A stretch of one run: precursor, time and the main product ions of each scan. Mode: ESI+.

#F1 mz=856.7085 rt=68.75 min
strong (>30%): 184.025
medium (5-30%): 771.770
weak (<5%): 838.909 839.876 837.909 796.741 798.835 797.805 592.662 769.711

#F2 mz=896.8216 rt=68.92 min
strong (>30%): 879.824 837.741 878.767
medium (5-30%): 838.888 836.620 811.787 599.583 625.636 479.526 624.677

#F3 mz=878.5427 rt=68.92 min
strong (>30%): 184.073 819.621 146.981 673.646
medium (5-30%): 695.628 97.101
weak (<5%): 111.116 124.999 109.101 397.061

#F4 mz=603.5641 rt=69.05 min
strong (>30%): 585.633 265.223
medium (5-30%): 586.612 321.276 529.496 545.539 567.614 543.569 247.179 547.699

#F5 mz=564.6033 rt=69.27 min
strong (>30%): 548.820

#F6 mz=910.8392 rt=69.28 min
strong (>30%): 184.073
medium (5-30%): 185.076 793.601 283.019 850.876 146.982 892.897 341.012 504.339 95.085

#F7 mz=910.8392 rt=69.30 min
strong (>30%): 893.795 852.851 892.920 635.618 634.627 479.537
medium (5-30%): 850.855 851.745 580.528 581.580

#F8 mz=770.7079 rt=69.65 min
strong (>30%): 525.530 524.579 496.544 497.514
medium (5-30%): 523.604 553.566 495.544 552.590
weak (<5%): 551.558 468.513

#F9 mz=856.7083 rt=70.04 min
strong (>30%): 183.973
medium (5-30%): 838.890 599.593 600.589 574.583 573.594 837.892 601.634 602.610 627.719

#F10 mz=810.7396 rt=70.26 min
strong (>30%): 537.568 536.565 565.594 564.604 539.565 538.563 551.582 524.593 525.571 550.584

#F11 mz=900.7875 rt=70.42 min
strong (>30%): 883.879 627.644
medium (5-30%): 626.690 578.668 579.652 552.649 553.639 883.098 551.641 577.678

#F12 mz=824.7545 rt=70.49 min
strong (>30%): 551.553 579.585 550.583 525.547 524.553 578.609
medium (5-30%): 549.587 523.567 807.725 553.562

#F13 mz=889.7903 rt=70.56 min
strong (>30%): 871.751 872.854 577.474 551.549 579.569
medium (5-30%): 533.538 633.682 615.592 589.554 313.259

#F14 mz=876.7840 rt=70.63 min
strong (>30%): 577.602 576.637 605.654 859.878 604.660
medium (5-30%): 575.665 603.631 602.660 578.596 579.633

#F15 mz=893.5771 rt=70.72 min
strong (>30%): 519.563 501.577
medium (5-30%): 339.959 637.489 875.923 833.708 876.615 875.186
weak (<5%): 611.453 636.554

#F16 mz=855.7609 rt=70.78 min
strong (>30%): 598.551 599.536 510.558 572.539 597.555 838.777
medium (5-30%): 509.566 600.586 573.525 601.568

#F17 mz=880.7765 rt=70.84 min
strong (>30%): 624.563 598.561 599.550 625.566 600.568 597.548 623.570 536.645
medium (5-30%): 626.561 601.593

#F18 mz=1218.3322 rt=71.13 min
strong (>30%): 609.802 610.563 609.053
weak (<5%): 611.582 591.811

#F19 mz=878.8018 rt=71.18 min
strong (>30%): 579.524 578.521 605.539 604.537
medium (5-30%): 577.517 603.533 265.252 266.255 95.085
weak (<5%): 109.101

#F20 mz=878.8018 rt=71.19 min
strong (>30%): 578.685 579.571 604.697 577.746 605.625
medium (5-30%): 861.882 603.756 860.934
weak (<5%): 580.266 550.657

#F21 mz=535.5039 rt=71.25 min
strong (>30%): 517.542 518.953 281.204 475.364
medium (5-30%): 499.515 477.348 503.176 307.340 461.471 225.249

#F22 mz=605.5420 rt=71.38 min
strong (>30%): 265.285 266.278
medium (5-30%): 247.268 321.337 530.633 322.337 267.280 248.263 340.353 339.365

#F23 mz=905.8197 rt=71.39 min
strong (>30%): 605.656 606.636 604.659 888.916
medium (5-30%): 603.689 649.618 621.620 888.132 601.616
weak (<5%): 632.741

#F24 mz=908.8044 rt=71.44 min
strong (>30%): 625.515 603.533 626.518 604.536
medium (5-30%): 184.073 265.252 627.530 623.499 95.085 605.547

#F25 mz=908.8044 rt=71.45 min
strong (>30%): 625.649 563.651 626.638 891.858
medium (5-30%): 651.654 609.661 627.638 623.614 603.657
weak (<5%): 604.658

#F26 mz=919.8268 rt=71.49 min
strong (>30%): 863.886 902.039 635.625 577.650 649.690 636.731 590.723 859.947
medium (5-30%): 903.069 603.613

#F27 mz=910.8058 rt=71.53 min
strong (>30%): 564.577 893.844 565.603 627.579 653.583 626.579 563.577 625.563 652.595
medium (5-30%): 893.012

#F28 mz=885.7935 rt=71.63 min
strong (>30%): 868.831 601.574 867.893 629.602 538.575
medium (5-30%): 579.557 603.593 537.572 628.602 612.574

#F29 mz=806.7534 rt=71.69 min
strong (>30%): 184.073
medium (5-30%): 142.122 185.076
weak (<5%): 121.101 95.085 125.000 109.101 123.081 628.606 644.915

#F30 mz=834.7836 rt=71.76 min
strong (>30%): 184.073
medium (5-30%): 185.077 563.496 186.078
weak (<5%): 606.572 474.928 783.754 787.581 288.861 622.057

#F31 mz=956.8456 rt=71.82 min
strong (>30%): 939.862 938.935
medium (5-30%): 606.621 655.638 654.644 656.622 607.618 657.625 605.609 653.616

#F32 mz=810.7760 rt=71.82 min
strong (>30%): 184.073 537.486
medium (5-30%): 551.501 565.515 627.523 523.468 751.516 146.981
weak (<5%): 123.117 109.100

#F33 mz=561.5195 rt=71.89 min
strong (>30%): 307.315 543.565 289.310
medium (5-30%): 135.024 149.081 177.147 305.348 123.049 163.158 295.287

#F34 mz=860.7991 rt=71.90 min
strong (>30%): 184.073
medium (5-30%): 185.077 186.078
weak (<5%): 267.267 124.999 323.332 509.442 316.370 299.750 352.657

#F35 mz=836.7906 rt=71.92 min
strong (>30%): 563.538 537.556 565.595 551.504 577.585 819.801
medium (5-30%): 549.538 818.769 591.639 564.621

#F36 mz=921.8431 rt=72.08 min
strong (>30%): 865.934 903.977 577.710 605.670 592.758 593.671 579.651 639.663
medium (5-30%): 622.761 904.956

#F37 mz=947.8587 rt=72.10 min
strong (>30%): 663.534 627.510 593.789 841.342 357.307 688.579 290.867
medium (5-30%): 708.159 178.166 173.127

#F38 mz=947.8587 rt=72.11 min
strong (>30%): 605.540 929.920 930.869 603.615 887.710 663.579
medium (5-30%): 665.636 664.658 677.643 627.623

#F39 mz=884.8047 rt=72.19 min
strong (>30%): 599.626 627.648 601.636 600.616 628.629 602.612
medium (5-30%): 577.611 605.633 579.636 578.640

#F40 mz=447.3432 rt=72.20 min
strong (>30%): 289.094 141.039 307.169
medium (5-30%): 85.052 99.057 148.927 429.411
weak (<5%): 287.329 83.069 166.976

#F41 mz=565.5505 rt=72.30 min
strong (>30%): 281.249 309.318 547.492 548.437 253.260 239.176 291.284 505.430
medium (5-30%): 263.251 169.085

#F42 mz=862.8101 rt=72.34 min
strong (>30%): 589.577 563.564 845.866 605.597
medium (5-30%): 577.581 604.597 845.172 603.582 578.594 579.606

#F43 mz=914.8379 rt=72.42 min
strong (>30%): 897.836
medium (5-30%): 566.627 567.608 565.648 613.596 641.624 612.599 640.692
weak (<5%): 655.646 626.654

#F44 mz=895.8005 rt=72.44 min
strong (>30%): 565.631
medium (5-30%): 611.635 639.659 313.265 653.604 655.661 625.563 627.605 877.865 593.655

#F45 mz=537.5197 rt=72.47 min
strong (>30%): 281.182 225.185 297.283 155.031
medium (5-30%): 263.280 169.112 141.024 239.178 99.058 309.323

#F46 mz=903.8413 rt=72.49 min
strong (>30%): 604.585 603.610 886.943
medium (5-30%): 602.604 885.891 630.641 601.638
weak (<5%): 580.644 605.696 606.639

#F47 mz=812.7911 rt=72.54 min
strong (>30%): 184.073
medium (5-30%): 235.106 384.335 510.221 512.458

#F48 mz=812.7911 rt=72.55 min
strong (>30%): 539.607 538.593 795.833 794.988
medium (5-30%): 537.613 794.307 567.695 553.647 754.875 566.685

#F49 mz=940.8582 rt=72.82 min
strong (>30%): 109.101 655.555 591.564 135.117 111.116 95.086 315.266 771.200 91.054 656.569

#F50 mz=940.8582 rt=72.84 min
strong (>30%): 923.916 591.677
medium (5-30%): 594.702 595.692 641.696 593.712 655.664 653.673 639.668 683.713

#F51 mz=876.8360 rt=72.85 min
strong (>30%): 577.531 603.555
medium (5-30%): 859.831 575.543 605.685
weak (<5%): 591.586 859.136 579.573 549.509 563.507

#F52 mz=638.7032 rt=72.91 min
strong (>30%): 638.709
medium (5-30%): 619.913
weak (<5%): 620.897

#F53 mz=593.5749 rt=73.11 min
strong (>30%): 309.322 310.331 308.297 253.252 307.331 575.603
medium (5-30%): 291.337 325.354 183.211 197.141

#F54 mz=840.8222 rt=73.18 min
strong (>30%): 822.830 823.840
medium (5-30%): 566.625 567.707 780.769 782.709 805.937 781.584 793.602 587.594

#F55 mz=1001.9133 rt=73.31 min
strong (>30%): 673.723 702.737 984.953 983.948 719.794 701.701 618.610 688.815
medium (5-30%): 311.305 604.603

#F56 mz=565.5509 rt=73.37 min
strong (>30%): 547.480 309.291 281.239 548.463
medium (5-30%): 253.296 291.278 297.294 169.219 155.133 239.217

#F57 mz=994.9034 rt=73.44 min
strong (>30%): 400.995 624.971 316.905 642.968
medium (5-30%): 776.405 209.812 374.651 662.369 455.699 812.373

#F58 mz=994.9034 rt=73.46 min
strong (>30%): 977.936 647.687
medium (5-30%): 977.014 648.760 649.705 721.726 645.801 625.582 611.731
weak (<5%): 627.661

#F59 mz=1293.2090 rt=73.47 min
strong (>30%): 1275.267 1233.373
medium (5-30%): 708.715 1276.351 1235.390 1258.349 666.734 1234.477 1247.299 1059.715

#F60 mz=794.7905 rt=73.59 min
strong (>30%): 479.518 353.349 451.495 507.560 381.394 423.454 325.319 409.442
medium (5-30%): 493.515 465.511

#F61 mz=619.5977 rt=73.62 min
strong (>30%): 363.433 345.414 391.427
medium (5-30%): 373.457 337.370 281.279 307.363 149.094 601.641 233.274

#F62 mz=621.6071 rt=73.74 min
strong (>30%): 364.363 363.362 603.593 346.362 337.366 365.312 281.158 338.367 225.106 347.342

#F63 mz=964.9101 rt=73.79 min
strong (>30%): 578.635 664.753 665.741 690.769 691.729 579.610 663.753 577.621
medium (5-30%): 662.731 606.673

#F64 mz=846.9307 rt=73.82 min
strong (>30%): 846.934
medium (5-30%): 590.659 534.596
weak (<5%): 828.926 591.662 829.929 535.600 594.653 562.627 592.665

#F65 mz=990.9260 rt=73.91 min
strong (>30%): 691.756 690.786 604.662 605.648 689.787
medium (5-30%): 974.009 603.677 688.775 717.796 693.755

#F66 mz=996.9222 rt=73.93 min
strong (>30%): 745.505 525.066 713.626 465.002 714.261 409.850 587.292 149.995 170.969

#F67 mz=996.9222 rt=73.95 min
strong (>30%): 979.976 979.085 647.733
medium (5-30%): 651.765 939.036 650.729 912.026 723.749 936.973 713.857

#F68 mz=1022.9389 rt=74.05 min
strong (>30%): 1006.015 675.711
medium (5-30%): 1004.941 721.779 639.751 676.676 677.766 749.822
weak (<5%): 723.759 1006.688

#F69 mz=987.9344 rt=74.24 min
strong (>30%): 969.996 971.114 688.786 687.805 604.716 603.769
medium (5-30%): 927.931 578.471 930.373 952.305

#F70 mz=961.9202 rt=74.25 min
strong (>30%): 944.941 961.934 662.661 688.741 578.617 661.700 943.930 927.010 577.585 674.686

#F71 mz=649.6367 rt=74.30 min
strong (>30%): 631.667 393.391 392.409 593.445 374.393 183.177 632.559 589.449
medium (5-30%): 297.344 225.220

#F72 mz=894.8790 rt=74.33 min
strong (>30%): 184.073 123.117 95.085 109.101 890.635 355.199 297.027 101.851 134.090 450.342

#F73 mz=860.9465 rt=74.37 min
strong (>30%): 184.073
medium (5-30%): 185.076 860.956 186.077
weak (<5%): 124.999 97.100 133.086 111.116 125.131 370.368

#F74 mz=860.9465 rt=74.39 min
strong (>30%): 843.965
medium (5-30%): 843.098 183.918 842.297
weak (<5%): 801.624 185.053 604.552 800.704 211.258 802.740

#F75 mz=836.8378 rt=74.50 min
strong (>30%): 184.073
medium (5-30%): 563.500 653.611 551.496 565.519 818.807
weak (<5%): 537.481 826.342 430.190 195.867

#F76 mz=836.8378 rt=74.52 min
strong (>30%): 507.595 451.515 367.416 535.594 395.480 563.659 339.386
medium (5-30%): 521.663 777.703 549.709

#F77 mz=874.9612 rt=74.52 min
strong (>30%): 874.964
medium (5-30%): 562.626 856.955 618.689 590.658 857.957
weak (<5%): 646.720 563.630 352.393 619.692

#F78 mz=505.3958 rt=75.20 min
strong (>30%): 487.398 488.452
medium (5-30%): 445.284 496.834 447.218 497.489 463.441 469.462 459.478 417.365

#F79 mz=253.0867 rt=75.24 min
strong (>30%): 211.038 235.182 193.017 195.046
medium (5-30%): 196.222 236.174 217.177 138.142 168.972 207.216

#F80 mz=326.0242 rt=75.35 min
strong (>30%): 266.988 224.978 266.005
medium (5-30%): 223.978 222.993
weak (<5%): 265.004 248.973 233.164 221.992 207.976

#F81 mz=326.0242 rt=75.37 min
strong (>30%): 266.011 308.194 307.290 267.015
medium (5-30%): 309.302 265.206 268.164 283.252 251.160 280.325

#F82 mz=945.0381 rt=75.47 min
strong (>30%): 927.955
medium (5-30%): 926.797 782.665 783.652
weak (<5%): 887.018 910.139 884.692 909.164 225.210 885.675

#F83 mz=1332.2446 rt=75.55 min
strong (>30%): 1315.367 1314.438
medium (5-30%): 1273.616 1272.252 1296.427 1246.910 1326.495 919.061 1159.071 887.054

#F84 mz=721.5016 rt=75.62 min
strong (>30%): 184.073
medium (5-30%): 356.387 310.345 338.380 185.077 340.392 109.101 272.295
weak (<5%): 300.324 124.999

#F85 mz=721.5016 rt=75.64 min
strong (>30%): 703.744 661.595 272.308 704.787 184.023
medium (5-30%): 663.731 685.441 702.888 662.674 273.290

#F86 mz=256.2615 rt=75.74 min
strong (>30%): 238.147 239.135 196.124
medium (5-30%): 221.234 214.168 210.133 198.160 197.233 181.102 209.142

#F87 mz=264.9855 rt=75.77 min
strong (>30%): 222.976 223.977
medium (5-30%): 264.986 221.992 224.978 247.241
weak (<5%): 97.101 109.101 241.987 95.085

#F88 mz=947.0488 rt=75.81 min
strong (>30%): 929.950 928.976
medium (5-30%): 887.799 886.764 673.742 889.054 782.754 689.571 911.942 647.800

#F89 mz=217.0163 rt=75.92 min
strong (>30%): 157.036 173.031 199.100
medium (5-30%): 155.000 175.115 200.132 147.193
weak (<5%): 157.878 176.056 59.054

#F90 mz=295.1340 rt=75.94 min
strong (>30%): 277.205
medium (5-30%): 237.150 235.180 259.234 278.234 249.269 253.267 207.134 179.028 137.114

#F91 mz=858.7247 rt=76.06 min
strong (>30%): 183.970
medium (5-30%): 840.845 841.742 799.732
weak (<5%): 622.906 798.909 602.533 822.970 800.950 594.642

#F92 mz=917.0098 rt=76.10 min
strong (>30%): 900.060 898.986 859.089
medium (5-30%): 857.878 856.710 908.088 617.692 881.626 873.665 828.861

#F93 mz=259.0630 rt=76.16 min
strong (>30%): 241.237 217.188 199.159 242.161 157.028
medium (5-30%): 201.121 223.221 213.226 170.037 147.126

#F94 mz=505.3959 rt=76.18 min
strong (>30%): 487.438
medium (5-30%): 488.410 496.998 445.212 447.365 429.243 461.543 469.346 459.416 431.372

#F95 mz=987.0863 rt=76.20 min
strong (>30%): 970.109 969.108 687.836
medium (5-30%): 603.651 926.621 950.684 968.295 902.805 783.806 924.720

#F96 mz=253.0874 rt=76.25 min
strong (>30%): 211.058 235.174 193.023 195.050
medium (5-30%): 196.167 236.132 168.969 217.172 138.054 151.089

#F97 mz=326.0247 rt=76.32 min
strong (>30%): 266.989 224.978 266.005
medium (5-30%): 223.978 222.993
weak (<5%): 248.973 265.005 233.164 207.974

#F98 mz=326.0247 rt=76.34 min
strong (>30%): 266.005 308.251 267.098 307.260
medium (5-30%): 309.281 265.186 268.212 290.239 279.342 284.249

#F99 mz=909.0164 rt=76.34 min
strong (>30%): 184.073
medium (5-30%): 400.996 674.951 398.995 95.084 124.999 146.980 283.017 109.102
weak (<5%): 316.905

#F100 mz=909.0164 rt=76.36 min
strong (>30%): 851.004
medium (5-30%): 849.728 890.924 627.552 625.465 607.644 649.703 891.845 823.779 635.755

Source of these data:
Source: Homo sapiens
Mass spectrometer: LTQ Orbitrap Velos
Run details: material: Calu-3 2B4 cells; method: lipidomics, positive mode; time: 12 hours; treatment: MERS-CoV delta35 mutant infection
Dataset: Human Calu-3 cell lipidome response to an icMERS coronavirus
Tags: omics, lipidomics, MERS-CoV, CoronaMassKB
